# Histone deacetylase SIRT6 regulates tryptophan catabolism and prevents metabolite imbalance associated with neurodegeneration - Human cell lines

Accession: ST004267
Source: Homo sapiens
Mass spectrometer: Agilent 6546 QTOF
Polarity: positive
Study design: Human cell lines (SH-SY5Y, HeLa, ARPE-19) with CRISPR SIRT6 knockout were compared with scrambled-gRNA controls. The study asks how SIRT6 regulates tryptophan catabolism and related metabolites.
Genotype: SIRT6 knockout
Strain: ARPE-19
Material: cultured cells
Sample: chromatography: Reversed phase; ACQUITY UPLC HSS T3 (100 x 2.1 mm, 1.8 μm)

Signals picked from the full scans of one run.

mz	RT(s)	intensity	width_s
184.037	162	2.1e4	5
326.145	163	1.1e5	6
122.096	163	9.5e4	6
144.065	163	6.5e4	8
263.096	163	5.5e4	6
256.820	163	3.1e4	40
254.823	163	2.4e4	38
137.071	163	2.3e4	53
169.986	163	2.3e4	51
298.114	165	8.4e4	6
144.048	165	4.3e4	6
320.096	165	3.5e4	6
126.022	165	3.3e4	60
483.991	165	2.8e4	61
82.945	167	1.0e5	59
151.035	167	3.0e4	45
352.111	167	2.9e4	6
226.069	167	2.9e4	6
120.065	167	2.8e4	73
204.086	167	2.0e4	8
169.047	168	4.7e4	6
201.070	168	4.0e4	4
114.061	168	2.1e4	63
240.084	170	1.1e5	6
200.092	170	3.8e4	6
218.102	170	2.1e4	8
241.079	171	1.3e5	6
253.118	171	1.2e5	8
210.196	171	8.2e4	8
137.046	171	6.6e4	6
294.144	171	6.1e4	6
372.083	171	5.9e4	6
305.085	171	5.4e4	6
283.103	171	4.6e4	6
257.053	171	3.8e4	5
710.137	171	3.7e4	6
350.101	171	3.6e4	6
688.155	171	3.3e4	6
157.047	171	3.3e4	5
332.121	171	3.2e4	8
344.581	171	2.3e4	6
275.100	171	2.3e4	8
732.119	171	1.9e4	6
378.094	171	1.9e4	6
175.086	172	6.1e4	6
385.219	172	2.0e4	8
172.043	174	5.5e4	8
378.133	174	4.6e4	6
190.053	174	1.9e4	9
220.064	175	4.8e4	8
233.149	175	2.0e4	6
469.105	176	1.5e5	8
160.076	176	7.5e4	10
229.154	176	3.0e4	8
513.069	176	1.9e4	8
653.888	176	1.8e4	40
250.093	177	1.2e5	6
380.148	177	5.1e4	8
491.087	177	3.9e4	8
508.106	177	2.2e4	6
497.115	177	1.9e4	6
267.133	179	6.6e4	6
429.245	179	5.7e4	8
236.074	179	4.6e4	6
203.139	179	4.4e4	8
577.245	179	3.4e4	8
471.139	179	2.6e4	6
186.112	180	1.4e5	6
100.112	180	1.4e5	6
90.977	180	9.4e4	41
573.948	180	7.9e4	51
159.092	180	5.2e4	9
235.111	180	5.0e4	6
269.111	180	4.4e4	6
211.107	180	3.1e4	5
595.930	181	4.9e4	50
174.112	181	2.0e4	5
143.068	182	4.2e4	5
362.101	182	2.6e4	5
633.788	182	2.4e4	23
183.026	182	2.2e4	14
164.037	184	8.7e4	5
262.165	184	8.0e4	9
276.144	184	7.9e4	6
205.008	184	7.1e4	13
186.019	184	3.9e4	5
603.022	184	2.3e4	76
146.154	184	2.3e4	5
101.060	184	2.2e4	9
122.027	184	2.2e4	9
578.924	184	2.1e4	43
560.266	184	2.0e4	6
297.108	185	3.0e4	9
628.900	185	2.4e4	40
144.138	185	1.9e4	5
402.093	186	1.4e5	6
606.919	186	1.0e5	41
380.112	186	8.1e4	8
424.076	186	3.1e4	6
102.055	186	2.6e4	63
322.187	186	2.5e4	6
259.092	187	1.5e5	6
281.074	187	1.4e5	5
194.048	187	1.4e5	6
216.030	187	1.1e5	6
127.050	187	9.7e4	5
232.118	187	7.5e4	8
138.091	187	7.0e4	6
265.079	187	4.7e4	6
333.105	187	4.3e4	8
238.012	187	4.2e4	5
339.032	187	3.1e4	5
297.048	187	2.4e4	5
293.113	187	2.4e4	8
281.113	189	9.9e4	8
178.107	190	4.2e4	6
257.041	190	3.4e4	6
336.162	190	2.5e4	9
206.055	191	1.5e5	13
164.074	191	8.2e4	5
328.139	191	6.1e4	8
280.092	191	4.1e4	13
196.045	191	2.4e4	11
192.987	192	1.5e5	8
347.011	192	1.2e5	6
325.029	192	9.5e4	5
287.061	192	8.8e4	5
684.008	192	8.7e4	10
338.097	192	8.1e4	10
705.990	192	7.6e4	10
287.073	192	7.6e4	6
171.005	192	7.0e4	9
226.068	192	6.4e4	5
227.995	192	5.6e4	9
507.043	192	5.2e4	6
419.103	192	4.9e4	5
319.010	192	4.5e4	5
435.080	192	4.4e4	5
156.042	192	4.2e4	9
714.937	192	3.8e4	9
152.023	192	3.7e4	5
303.038	192	3.6e4	6
368.993	192	3.5e4	8
289.050	192	2.7e4	6
144.102	192	2.7e4	6
860.013	192	2.6e4	8
838.031	192	2.6e4	8
360.079	192	2.6e4	9
106.515	192	2.5e4	10
375.001	192	2.5e4	9
664.002	192	2.4e4	8
346.982	192	2.4e4	10
529.025	192	2.3e4	8
330.165	192	2.2e4	10
421.093	192	2.2e4	5
144.034	192	2.1e4	6
88.112	192	2.0e4	5
294.092	192	1.9e4	5
485.060	192	1.9e4	6
211.057	192	1.8e4	6
380.148	194	7.6e4	6
490.213	194	3.7e4	6
727.972	194	3.4e4	11
286.103	194	2.1e4	5
273.105	194	2.1e4	6
197.078	194	2.0e4	8
276.180	195	9.1e4	14
215.031	195	3.1e4	6
288.191	195	2.8e4	6
159.065	195	2.3e4	9
389.131	196	1.5e5	6
198.995	196	6.0e4	13
217.154	196	5.4e4	8
221.095	196	5.0e4	6
274.164	196	4.5e4	6
234.972	196	4.4e4	13
411.113	196	3.8e4	6
256.954	196	3.4e4	13
235.111	196	3.2e4	6
279.100	196	2.1e4	6
749.954	196	2.0e4	13
289.079	197	5.4e4	6
293.060	197	2.3e4	5
267.097	199	1.0e5	6
117.055	199	7.3e4	6
315.042	199	1.9e4	5
347.142	199	1.8e4	6
416.109	200	1.4e5	8
279.134	200	8.6e4	6
161.018	200	6.4e4	6
438.091	200	4.9e4	8
460.073	200	2.4e4	6
138.906	201	4.4e4	9
216.626	201	3.2e4	8
262.084	201	2.4e4	6
338.132	201	2.0e4	9
573.948	202	7.3e4	29
262.165	202	6.0e4	6
552.969	202	2.6e4	88
301.474	204	5.6e4	14
